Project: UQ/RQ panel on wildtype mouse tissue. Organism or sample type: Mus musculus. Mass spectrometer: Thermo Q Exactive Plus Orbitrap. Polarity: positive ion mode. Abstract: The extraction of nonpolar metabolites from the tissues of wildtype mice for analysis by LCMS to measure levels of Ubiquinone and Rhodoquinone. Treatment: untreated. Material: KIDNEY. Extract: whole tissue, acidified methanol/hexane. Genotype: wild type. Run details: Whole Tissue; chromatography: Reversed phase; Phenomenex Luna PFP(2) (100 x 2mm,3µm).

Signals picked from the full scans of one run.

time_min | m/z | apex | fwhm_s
5.44 | 919.739 | 5.2e5 | 10
5.44 | 916.801 | 2.9e5 | 12
5.45 | 893.720 | 7.5e5 | 9
5.45 | 888.770 | 5.5e5 | 8
5.45 | 614.625 | 1.0e5 | 132
5.46 | 650.646 | 4.8e5 | 6
5.46 | 632.637 | 3.4e5 | 7
5.46 | 909.701 | 2.5e5 | 12
5.46 | 699.598 | 1.2e5 | 5
5.46 | 940.669 | 1.0e5 | 6
5.46 | 721.584 | 8.5e4 | 4
5.47 | 918.759 | 3.1e5 | 7
5.48 | 944.771 | 4.6e5 | 5
5.48 | 965.697 | 2.8e5 | 4
5.48 | 949.725 | 2.4e5 | 5
5.48 | 892.744 | 2.2e5 | 4
5.48 | 913.665 | 1.3e5 | 3
5.49 | 939.680 | 1.8e5 | 7
5.49 | 883.684 | 1.7e5 | 9
5.49 | 904.775 | 8.9e4 | 20
5.49 | 878.762 | 7.6e4 | 6
5.54 | 923.766 | 3.1e5 | 17
5.56 | 812.655 | 2.6e5 | 4
5.56 | 817.595 | 1.3e5 | 4
5.56 | 816.714 | 8.5e4 | 7
5.57 | 897.752 | 5.9e5 | 14
5.57 | 795.632 | 2.9e5 | 4
5.57 | 833.583 | 1.5e5 | 5
5.57 | 891.662 | 7.9e4 | 7
5.57 | 881.733 | 7.4e4 | 9
5.58 | 873.702 | 2.3e5 | 11
5.59 | 894.746 | 7.3e5 | 10
5.59 | 899.715 | 5.4e5 | 5
5.59 | 847.677 | 1.2e5 | 7
5.60 | 915.676 | 3.9e5 | 5
5.60 | 868.735 | 3.4e5 | 12
5.61 | 871.738 | 4.7e5 | 12
5.61 | 842.723 | 2.1e5 | 9
5.61 | 889.648 | 1.8e5 | 3
5.61 | 863.634 | 1.2e5 | 6
5.62 | 866.789 | 2.6e5 | 10
5.62 | 887.711 | 1.1e5 | 15
5.63 | 867.781 | 1.3e5 | 5
5.65 | 924.774 | 1.5e5 | 14
5.65 | 939.742 | 1.0e5 | 10
5.65 | 601.527 | 9.4e4 | 15
5.66 | 892.805 | 3.3e5 | 17
5.66 | 913.724 | 1.5e5 | 17
5.66 | 914.772 | 1.4e5 | 15
5.66 | 845.728 | 8.9e4 | 10
5.68 | 944.843 | 9.4e4 | 7
5.69 | 919.736 | 2.2e5 | 7
5.69 | 937.730 | 1.3e5 | 16
5.70 | 895.742 | 8.2e5 | 15
5.70 | 893.702 | 3.6e5 | 2
5.70 | 916.816 | 3.0e5 | 7
5.70 | 918.822 | 2.6e5 | 10
5.70 | 911.715 | 2.0e5 | 15
5.71 | 890.791 | 5.1e5 | 9
5.71 | 792.588 | 8.5e4 | 78
5.72 | 869.726 | 4.7e5 | 13
5.74 | 921.761 | 5.4e5 | 15
5.74 | 864.772 | 3.4e5 | 9
5.74 | 943.683 | 8.1e4 | 4
5.75 | 870.731 | 2.6e5 | 12
5.80 | 946.787 | 4.7e5 | 6
5.80 | 916.689 | 1.2e5 | 5
5.81 | 967.714 | 4.4e5 | 6
5.81 | 951.742 | 4.2e5 | 6
5.83 | 941.699 | 7.9e5 | 6
5.83 | 925.727 | 6.4e5 | 7
5.83 | 920.769 | 6.4e5 | 12
5.83 | 889.663 | 1.1e5 | 7
5.83 | 909.723 | 7.3e4 | 4
5.83 | 886.709 | 7.0e4 | 14
5.92 | 901.726 | 1.3e6 | 7
5.92 | 896.769 | 1.0e6 | 8
5.92 | 917.699 | 9.7e5 | 7
5.92 | 849.695 | 3.9e5 | 7
5.92 | 844.741 | 3.8e5 | 7
5.92 | 865.666 | 3.6e5 | 7
5.92 | 899.774 | 2.5e5 | 16
5.92 | 818.727 | 1.5e5 | 6
5.92 | 839.652 | 1.4e5 | 7
5.92 | 823.681 | 1.3e5 | 7
5.94 | 920.691 | 1.1e5 | 6
5.94 | 959.683 | 7.6e4 | 10
5.97 | 875.711 | 9.1e5 | 9
5.97 | 870.755 | 7.6e5 | 10
5.97 | 891.682 | 7.4e5 | 10
5.97 | 894.673 | 8.4e4 | 7
5.99 | 758.223 | 1.0e6 | 7
6.00 | 873.769 | 8.1e4 | 10
6.04 | 808.666 | 2.1e5 | 5
6.06 | 918.828 | 9.6e4 | 4
6.08 | 923.782 | 4.2e5 | 17
6.08 | 919.705 | 8.7e4 | 4
6.09 | 920.854 | 9.9e4 | 6
6.09 | 893.808 | 8.7e4 | 6
6.11 | 892.825 | 1.6e5 | 9
6.12 | 921.748 | 1.1e5 | 6
6.13 | 905.700 | 9.5e4 | 6
6.13 | 684.508 | 8.3e4 | 8
6.13 | 884.784 | 7.9e4 | 9
6.14 | 919.685 | 1.3e5 | 4
6.14 | 879.683 | 1.1e5 | 6
6.14 | 858.764 | 9.0e4 | 7
6.14 | 863.713 | 8.4e4 | 7
6.14 | 889.726 | 8.4e4 | 9
6.14 | 710.522 | 7.4e4 | 13
6.18 | 943.715 | 4.6e5 | 15
6.18 | 969.730 | 2.6e5 | 10
6.18 | 640.589 | 2.0e5 | 15
6.19 | 612.608 | 7.7e4 | 9
6.21 | 948.805 | 2.1e5 | 16
6.21 | 610.576 | 1.0e5 | 20
6.23 | 922.786 | 3.8e5 | 17
6.23 | 953.758 | 2.9e5 | 9
6.23 | 668.621 | 2.4e5 | 41
6.24 | 927.741 | 5.4e5 | 8
6.30 | 903.741 | 1.2e6 | 9
6.31 | 919.715 | 1.5e6 | 7
6.31 | 898.786 | 1.4e6 | 7
6.31 | 601.523 | 1.5e5 | 6
6.34 | 872.771 | 1.5e6 | 9
6.34 | 846.756 | 6.2e5 | 8
6.38 | 893.700 | 1.3e6 | 10
6.38 | 877.727 | 1.3e6 | 11
6.38 | 851.711 | 4.7e5 | 11
6.38 | 867.685 | 4.7e5 | 10
6.38 | 879.744 | 2.4e5 | 10
6.39 | 820.740 | 2.5e5 | 8
6.39 | 841.671 | 2.4e5 | 7
6.40 | 825.696 | 2.3e5 | 7
6.51 | 955.774 | 1.2e5 | 21
6.51 | 950.829 | 9.6e4 | 19
6.53 | 929.759 | 2.7e5 | 15
6.54 | 945.731 | 1.9e5 | 17
6.54 | 924.805 | 1.9e5 | 12
6.56 | 917.730 | 8.0e4 | 7
6.59 | 907.712 | 1.8e5 | 9
6.59 | 897.745 | 7.1e4 | 10
6.60 | 891.740 | 1.9e5 | 8
6.60 | 886.793 | 1.4e5 | 7
6.61 | 860.773 | 1.5e5 | 7
6.62 | 865.728 | 2.2e5 | 7
6.62 | 881.697 | 1.9e5 | 7
6.62 | 909.696 | 9.4e4 | 19
6.62 | 867.697 | 9.1e4 | 10
6.62 | 879.619 | 7.0e4 | 9
6.63 | 855.686 | 8.7e4 | 7
6.64 | 839.717 | 9.5e4 | 7
6.67 | 638.607 | 1.6e5 | 25
6.68 | 696.651 | 1.9e5 | 24
6.68 | 666.640 | 1.1e5 | 20
6.68 | 612.611 | 1.0e5 | 127
6.68 | 610.576 | 7.9e4 | 5
6.70 | 971.746 | 9.5e4 | 20
6.75 | 931.775 | 1.3e5 | 7
6.76 | 905.758 | 1.1e6 | 9
6.76 | 947.744 | 1.2e5 | 11
6.76 | 928.839 | 8.9e4 | 7
6.77 | 900.803 | 1.2e6 | 7
6.77 | 921.731 | 1.1e6 | 9
6.77 | 926.821 | 1.1e5 | 7
6.78 | 601.523 | 2.1e5 | 7
6.82 | 874.787 | 1.3e6 | 9
6.84 | 879.749 | 1.2e6 | 12
6.84 | 895.716 | 1.2e6 | 10
6.85 | 832.242 | 4.2e5 | 9
6.86 | 848.772 | 5.9e5 | 10
6.90 | 853.727 | 8.2e5 | 10
6.90 | 869.701 | 5.6e5 | 12
6.90 | 822.758 | 1.3e5 | 9
6.93 | 827.714 | 1.9e5 | 8
6.93 | 843.688 | 1.3e5 | 10
7.10 | 919.765 | 1.3e5 | 2
7.10 | 935.734 | 1.1e5 | 10
7.13 | 893.754 | 2.9e5 | 7
7.14 | 909.724 | 2.4e5 | 9
7.14 | 888.805 | 1.2e5 | 8
7.14 | 911.709 | 1.0e5 | 25
7.15 | 883.711 | 1.4e5 | 9
7.15 | 862.788 | 8.3e4 | 9
7.18 | 867.743 | 1.8e5 | 9
7.19 | 920.721 | 7.2e4 | 11
7.30 | 678.479 | 7.2e4 | 310
7.31 | 933.796 | 2.2e5 | 7
7.33 | 928.839 | 1.3e5 | 7
7.34 | 907.776 | 9.9e5 | 12
7.34 | 949.765 | 1.9e5 | 7
7.35 | 923.748 | 8.6e5 | 10
7.35 | 902.819 | 6.8e5 | 9
7.35 | 603.532 | 2.0e5 | 14
7.38 | 876.803 | 6.6e5 | 10
7.39 | 881.760 | 9.5e5 | 14
7.41 | 897.732 | 9.8e5 | 11
7.41 | 878.814 | 1.5e5 | 12
7.48 | 850.788 | 2.2e5 | 12
7.48 | 909.774 | 7.5e4 | 5
7.49 | 871.717 | 3.6e5 | 12
7.50 | 855.744 | 4.4e5 | 12
7.80 | 911.732 | 1.5e5 | 13
7.80 | 896.751 | 1.1e5 | 5
7.80 | 937.748 | 9.8e4 | 12
7.80 | 922.760 | 8.0e4 | 10
7.80 | 909.687 | 7.2e4 | 22
7.83 | 895.738 | 1.5e5 | 8
8.07 | 908.260 | 1.4e5 | 14
8.09 | 906.260 | 1.8e5 | 14
8.10 | 935.817 | 1.8e5 | 10
8.10 | 909.263 | 8.1e4 | 13
8.10 | 951.782 | 1.6e5 | 10
8.10 | 930.855 | 8.1e4 | 12
8.11 | 952.784 | 1.1e5 | 10
8.12 | 936.819 | 1.2e5 | 10
8.14 | 907.262 | 1.6e5 | 14
8.17 | 904.838 | 1.7e5 | 12
8.18 | 911.790 | 7.3e4 | 5
8.19 | 909.798 | 4.7e5 | 11
8.19 | 905.846 | 1.0e5 | 11
8.20 | 911.818 | 8.5e4 | 3
8.22 | 925.765 | 3.9e5 | 10
8.22 | 911.788 | 7.7e4 | 4
8.32 | 883.784 | 2.0e5 | 11
8.32 | 899.750 | 1.5e5 | 13
8.49 | 680.481 | 1.1e5 | 134
9.11 | 893.704 | 1.6e5 | 81
9.11 | 922.738 | 8.4e4 | 41
9.11 | 917.703 | 7.6e4 | 81
9.11 | 911.706 | 7.6e4 | 62
9.11 | 867.691 | 7.3e4 | 82
9.13 | 685.437 | 7.1e4 | 83
9.16 | 909.690 | 8.7e4 | 71
9.50 | 895.719 | 2.0e5 | 81
9.50 | 921.734 | 1.3e5 | 23
9.50 | 894.708 | 9.1e4 | 69
9.50 | 869.706 | 8.7e4 | 23
9.50 | 891.690 | 7.6e4 | 13
9.70 | 615.575 | 1.2e5 | 78
9.70 | 828.563 | 2.9e5 | 1
9.70 | 814.564 | 1.4e5 | 2
9.70 | 610.629 | 8.7e4 | 2
9.70 | 830.594 | 8.0e4 | 3
9.71 | 847.452 | 7.8e4 | 1
9.71 | 772.529 | 1.7e6 | 7
9.71 | 738.509 | 5.5e5 | 6
9.71 | 776.560 | 3.5e5 | 7
9.71 | 753.564 | 3.5e5 | 8
9.71 | 788.502 | 2.5e5 | 2
9.71 | 829.428 | 1.9e5 | 2
9.71 | 895.511 | 1.1e5 | 5
9.71 | 865.433 | 1.0e5 | 5
9.71 | 863.470 | 7.9e4 | 4
9.71 | 861.452 | 7.6e4 | 5
9.71 | 824.455 | 7.2e4 | 5
9.71 | 909.500 | 2.5e5 | 5
9.71 | 825.464 | 1.3e5 | 3
9.71 | 779.577 | 1.0e5 | 9
9.73 | 911.507 | 8.6e4 | 4
9.73 | 896.514 | 8.4e4 | 3
9.73 | 830.453 | 8.0e4 | 2
9.74 | 894.490 | 7.9e4 | 5
9.74 | 697.901 | 7.4e4 | 3
9.75 | 821.437 | 1.6e5 | 5
9.75 | 885.482 | 9.4e4 | 8
9.75 | 901.473 | 9.0e4 | 1
9.75 | 859.432 | 7.7e4 | 4
9.75 | 789.528 | 1.1e5 | 3
9.75 | 926.493 | 9.1e4 | 3
9.75 | 811.619 | 1.4e5 | 7
9.75 | 947.504 | 8.5e4 | 6
9.75 | 925.499 | 7.5e4 | 2
9.75 | 729.564 | 7.4e4 | 9
9.76 | 928.771 | 8.6e4 | 7
9.76 | 806.571 | 6.5e6 | 10
9.76 | 792.591 | 2.5e6 | 9
9.76 | 768.556 | 1.1e6 | 8
9.76 | 752.561 | 7.0e5 | 8
9.76 | 760.588 | 6.5e5 | 10
9.76 | 758.571 | 5.9e5 | 10
9.76 | 834.609 | 3.8e5 | 8
9.76 | 818.608 | 3.5e5 | 9
9.76 | 786.617 | 2.9e5 | 8
9.76 | 778.573 | 2.2e5 | 8
9.76 | 788.522 | 1.9e5 | 8
9.76 | 899.465 | 1.5e5 | 9
9.76 | 908.498 | 1.2e5 | 6
9.76 | 943.491 | 1.1e5 | 10
9.76 | 820.433 | 1.0e5 | 4
9.76 | 714.509 | 9.9e4 | 6
9.76 | 869.460 | 9.9e4 | 5
9.76 | 814.642 | 9.5e4 | 3
9.76 | 756.557 | 9.0e4 | 27
9.76 | 896.491 | 9.0e4 | 1
9.76 | 868.455 | 8.6e4 | 6
9.76 | 866.451 | 7.7e4 | 12
9.76 | 892.470 | 7.2e4 | 3
9.76 | 744.557 | 3.4e5 | 8
9.76 | 810.614 | 3.4e5 | 4
9.76 | 784.594 | 3.3e5 | 5
9.76 | 754.571 | 1.9e5 | 8
9.76 | 780.561 | 1.6e5 | 10
9.76 | 728.560 | 1.6e5 | 9
9.76 | 702.546 | 1.6e5 | 10
9.76 | 788.629 | 1.5e5 | 8
9.76 | 893.469 | 7.7e4 | 5
9.76 | 944.489 | 1.6e5 | 5
9.76 | 796.592 | 1.1e5 | 10
9.76 | 907.493 | 7.0e4 | 4
9.77 | 723.516 | 1.7e5 | 16
9.77 | 815.689 | 8.1e4 | 9
9.78 | 764.524 | 3.8e6 | 35
9.78 | 925.508 | 7.1e4 | 5
9.78 | 838.555 | 1.2e5 | 10
9.78 | 798.540 | 7.4e4 | 9
9.78 | 906.474 | 7.3e4 | 2
9.79 | 837.544 | 2.7e5 | 14
9.79 | 722.512 | 3.5e5 | 16
9.80 | 623.503 | 4.0e5 | 15
9.80 | 814.532 | 1.8e5 | 7
9.80 | 652.537 | 8.1e4 | 14
9.80 | 857.412 | 9.0e4 | 9
9.81 | 789.527 | 7.3e4 | 6
9.82 | 898.467 | 1.3e5 | 8
9.82 | 896.466 | 2.1e5 | 8
9.82 | 883.529 | 8.9e4 | 11
9.83 | 941.484 | 1.5e5 | 11
9.83 | 897.470 | 1.2e5 | 8
9.83 | 882.483 | 9.6e4 | 9
9.83 | 856.413 | 1.1e5 | 7
9.84 | 854.415 | 1.9e5 | 9
9.85 | 855.419 | 9.6e4 | 9
9.88 | 814.564 | 1.3e5 | 6
9.97 | 905.609 | 8.6e4 | 10
10.00 | 809.609 | 9.9e4 | 2
10.01 | 964.528 | 7.3e4 | 3
10.01 | 911.562 | 1.2e5 | 8
10.01 | 814.555 | 2.8e5 | 6
10.02 | 933.543 | 7.9e4 | 4
10.02 | 787.500 | 2.6e5 | 5
10.02 | 909.546 | 2.5e5 | 5
10.02 | 858.520 | 7.1e4 | 4
10.02 | 828.552 | 6.7e5 | 5
10.02 | 834.504 | 1.2e5 | 3
10.03 | 804.556 | 1.3e5 | 5
10.03 | 896.543 | 1.1e5 | 3
10.03 | 808.466 | 1.0e5 | 2
10.03 | 786.495 | 5.7e5 | 4
10.03 | 809.485 | 8.4e4 | 2
10.03 | 910.551 | 1.3e5 | 5
10.03 | 931.527 | 7.4e4 | 3
10.04 | 830.562 | 1.4e5 | 6
10.06 | 834.606 | 1.3e5 | 2
10.06 | 844.528 | 1.5e5 | 2
10.07 | 802.472 | 8.4e4 | 3
10.09 | 788.624 | 8.2e4 | 1
10.12 | 814.564 | 1.2e5 | 1
10.13 | 770.571 | 1.0e5 | 22
10.15 | 814.539 | 1.1e5 | 1
10.17 | 649.519 | 8.5e4 | 28
10.18 | 790.539 | 1.9e6 | 41
10.18 | 788.648 | 8.5e4 | 6
10.18 | 811.607 | 7.5e4 | 1
10.19 | 814.564 | 1.1e5 | 2
10.23 | 786.605 | 1.5e5 | 12
10.24 | 788.631 | 8.4e4 | 45
10.26 | 814.537 | 1.2e5 | 11
10.34 | 811.610 | 7.3e4 | 14
10.37 | 740.523 | 3.5e6 | 41
10.38 | 762.493 | 1.7e5 | 46
10.40 | 763.503 | 8.6e4 | 42
10.40 | 741.526 | 1.6e6 | 41
10.41 | 600.509 | 7.7e4 | 40
10.44 | 788.520 | 1.3e5 | 12
10.49 | 770.544 | 8.9e4 | 15
10.52 | 811.614 | 7.1e4 | 5
10.52 | 788.499 | 1.5e5 | 7
10.53 | 814.536 | 1.1e5 | 9
10.61 | 788.499 | 1.6e5 | 14
10.62 | 815.715 | 7.4e4 | 41
10.62 | 749.531 | 8.1e5 | 52
10.64 | 770.537 | 8.7e4 | 6
10.65 | 748.528 | 1.7e6 | 54
10.67 | 814.563 | 1.1e5 | 28
10.78 | 770.539 | 7.9e4 | 2
10.79 | 770.529 | 7.9e4 | 2
10.81 | 770.542 | 7.8e4 | 14
10.84 | 788.499 | 1.3e5 | 1
10.84 | 746.575 | 1.1e5 | 57
11.03 | 814.533 | 8.6e4 | 2
11.06 | 814.534 | 8.3e4 | 1
11.07 | 746.582 | 9.5e4 | 4
11.17 | 814.533 | 8.6e4 | 10
11.27 | 814.559 | 8.3e4 | 3
11.33 | 814.533 | 9.2e4 | 3
11.38 | 814.533 | 8.9e4 | 3
11.46 | 814.531 | 8.5e4 | 2
